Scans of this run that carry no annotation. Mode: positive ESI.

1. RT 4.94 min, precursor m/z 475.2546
m/z, RelativeIntensity
126.0500, 466
133.0846, 483
134.0887, 516
201.1902, 583
240.2706, 450
265.1695, 425
365.1287, 466
395.2947, 999
396.2968, 708
417.2234, 766

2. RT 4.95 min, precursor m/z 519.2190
m/z, RelativeIntensity
219.0165, 75
228.1207, 74
323.1613, 103
369.1206, 90
399.2694, 138
403.8359, 83
439.3092, 86
439.9735, 75
507.4935, 91
519.2183, 999

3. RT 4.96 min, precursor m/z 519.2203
m/z, RelativeIntensity
177.1140, 144
239.0837, 138
268.2017, 131
309.2762, 151
426.9734, 153
439.3260, 210
458.5123, 153
507.4989, 286
508.4990, 142
519.2186, 999

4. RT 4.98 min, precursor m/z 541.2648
m/z, RelativeIntensity
115.0795, 57
364.9803, 61
404.0514, 60
454.9221, 72
461.3083, 999
461.3720, 94
462.3140, 232
498.4867, 113
507.4875, 61
510.4985, 67

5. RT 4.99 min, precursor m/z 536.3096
m/z, RelativeIntensity
126.0499, 285
157.1584, 314
201.1870, 714
278.9532, 276
439.3210, 999
456.3540, 619
457.3608, 266
511.0211, 309
513.3877, 252
521.0192, 276

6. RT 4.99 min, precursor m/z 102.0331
m/z, RelativeIntensity
79.0167, 316
88.0207, 999
98.8761, 235

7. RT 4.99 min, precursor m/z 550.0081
m/z, RelativeIntensity
140.1383, 273
221.1220, 283
289.9366, 412
387.1763, 299
397.4690, 304
423.4968, 293
526.9847, 999
527.4949, 263
531.4979, 639
540.4922, 397

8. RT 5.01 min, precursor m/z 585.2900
m/z, RelativeIntensity
281.9497, 114
325.0546, 134
327.2014, 120
403.2289, 116
461.0828, 138
466.8250, 104
484.3622, 104
505.3365, 999
506.3384, 198
538.7469, 120

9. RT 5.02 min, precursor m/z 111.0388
m/z, RelativeIntensity
77.9947, 495
79.0199, 738
87.0036, 747
88.0231, 532
89.0871, 75
96.0085, 999
99.0135, 625
111.0403, 616

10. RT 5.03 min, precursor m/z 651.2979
m/z, RelativeIntensity
183.1758, 55
201.1779, 55
283.1860, 57
364.7865, 56
487.3253, 69
505.3607, 63
531.3485, 320
552.3743, 71
572.4165, 59
651.2977, 999

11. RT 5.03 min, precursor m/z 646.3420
m/z, RelativeIntensity
214.9459, 127
295.2172, 91
338.1024, 94
343.1520, 120
344.2061, 115
421.1067, 99
549.3600, 999
550.3633, 190
551.3668, 94
553.5383, 110

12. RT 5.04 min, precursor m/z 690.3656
m/z, RelativeIntensity
133.0868, 295
177.1376, 295
313.2461, 300
343.2994, 345
345.1657, 335
575.4197, 320
593.3903, 999
594.3925, 819
595.3863, 430
607.4119, 295

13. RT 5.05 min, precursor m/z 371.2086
m/z, RelativeIntensity
85.0989, 99
89.0586, 119
133.0862, 178
151.0954, 453
152.0997, 144
198.1606, 58
289.2322, 57
291.2538, 999
292.2535, 211
293.2589, 69

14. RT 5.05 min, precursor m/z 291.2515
m/z, RelativeIntensity
89.0593, 559
99.1132, 343
100.1212, 180
151.0970, 593
152.0955, 270
160.0673, 187
161.0581, 999
179.0675, 326
185.1909, 225
291.2531, 270

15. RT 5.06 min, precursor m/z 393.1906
m/z, RelativeIntensity
149.0247, 100
149.0608, 110
150.0260, 129
201.9735, 216
283.9016, 112
313.2330, 999
313.2746, 106
314.2444, 161
352.7257, 100
393.1879, 140

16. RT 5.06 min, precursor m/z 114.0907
m/z, RelativeIntensity
96.0824, 82
114.0910, 999

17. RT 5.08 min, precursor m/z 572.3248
m/z, RelativeIntensity
120.9569, 153
138.9715, 172
178.1045, 87
193.9575, 72
288.8032, 87
289.1430, 999
290.1475, 357
291.1404, 66
307.1561, 145
330.1885, 70

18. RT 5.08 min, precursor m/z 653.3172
m/z, RelativeIntensity
177.9423, 879
192.9483, 666
195.9606, 733
213.9674, 759
323.1228, 513
341.1284, 999
439.1139, 606
457.1117, 526
491.3081, 526
610.2709, 440

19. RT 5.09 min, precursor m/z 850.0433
m/z, RelativeIntensity
256.9750, 104
299.9176, 110
311.1219, 133
313.1331, 102
431.9548, 110
460.9920, 104
522.1851, 108
807.9966, 999
808.9964, 208
850.0385, 313

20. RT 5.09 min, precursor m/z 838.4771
m/z, RelativeIntensity
120.9564, 375
289.1422, 999
290.1511, 283
291.1457, 130
306.1699, 294
311.1261, 352
329.2391, 122
341.1289, 176
555.2913, 177
836.0228, 207

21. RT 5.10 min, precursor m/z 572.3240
m/z, RelativeIntensity
120.9557, 327
120.9772, 108
147.0990, 127
208.9605, 102
247.0658, 135
289.1444, 999
289.2899, 121
290.1495, 280
292.1880, 106
307.1588, 112

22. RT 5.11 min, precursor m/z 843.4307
m/z, RelativeIntensity
289.1432, 66
290.1463, 105
292.1398, 46
311.1259, 999
312.1277, 125
313.1260, 73
409.1779, 55
577.2761, 46
683.5974, 47
763.5620, 52

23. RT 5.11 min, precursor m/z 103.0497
m/z, RelativeIntensity
88.0225, 444
103.0510, 999

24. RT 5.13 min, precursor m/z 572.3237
m/z, RelativeIntensity
120.9559, 189
240.2330, 119
285.2929, 185
289.1454, 999
289.1837, 117
290.1461, 414
293.1811, 104
307.1464, 147
329.1525, 102
489.3117, 127

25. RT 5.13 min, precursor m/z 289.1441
m/z, RelativeIntensity
120.9609, 383
134.1091, 330
141.0526, 368
161.0631, 488
179.0708, 668
242.2345, 338
243.2356, 390
248.1544, 360
249.0007, 360
287.2994, 999

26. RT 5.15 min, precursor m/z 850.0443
m/z, RelativeIntensity
144.9394, 186
232.9344, 233
241.9616, 186
285.2883, 190
311.1193, 186
451.9791, 210
675.9686, 276
807.9979, 999
808.9972, 450
850.0413, 626

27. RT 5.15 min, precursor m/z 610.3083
m/z, RelativeIntensity
213.9704, 686
284.1933, 320
285.2869, 413
289.1429, 719
311.9311, 413
323.1212, 340
324.9534, 353
362.1808, 566
442.1165, 320
610.3119, 999

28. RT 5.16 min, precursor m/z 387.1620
m/z, RelativeIntensity
106.8816, 406
154.9308, 337
172.9439, 337
243.1651, 331
285.2600, 331
323.0533, 310
341.1280, 999
349.1842, 331
359.1496, 406
364.1507, 427

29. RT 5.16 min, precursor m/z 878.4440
m/z, RelativeIntensity
270.9166, 297
305.1122, 471
311.1276, 999
323.1241, 759
341.1257, 528
342.1310, 619
377.1608, 314
421.0847, 834
577.2803, 500
607.2789, 334

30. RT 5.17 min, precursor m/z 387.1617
m/z, RelativeIntensity
154.9329, 509
172.9443, 305
219.9850, 305
241.2386, 296
284.2558, 389
284.3040, 314
323.1177, 402
341.1303, 999
343.1378, 490
359.1416, 389

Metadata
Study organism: Homo sapiens
Acquired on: maXis
Preparation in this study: Products extracted in 50:50 ethanol/water, dried, resuspended with internal standards (fluconazole, amitriptyline); UPLC C18 column, maXis Q-TOF, positive ESI, data-dependent MS/MS, m/z 80-2000.
This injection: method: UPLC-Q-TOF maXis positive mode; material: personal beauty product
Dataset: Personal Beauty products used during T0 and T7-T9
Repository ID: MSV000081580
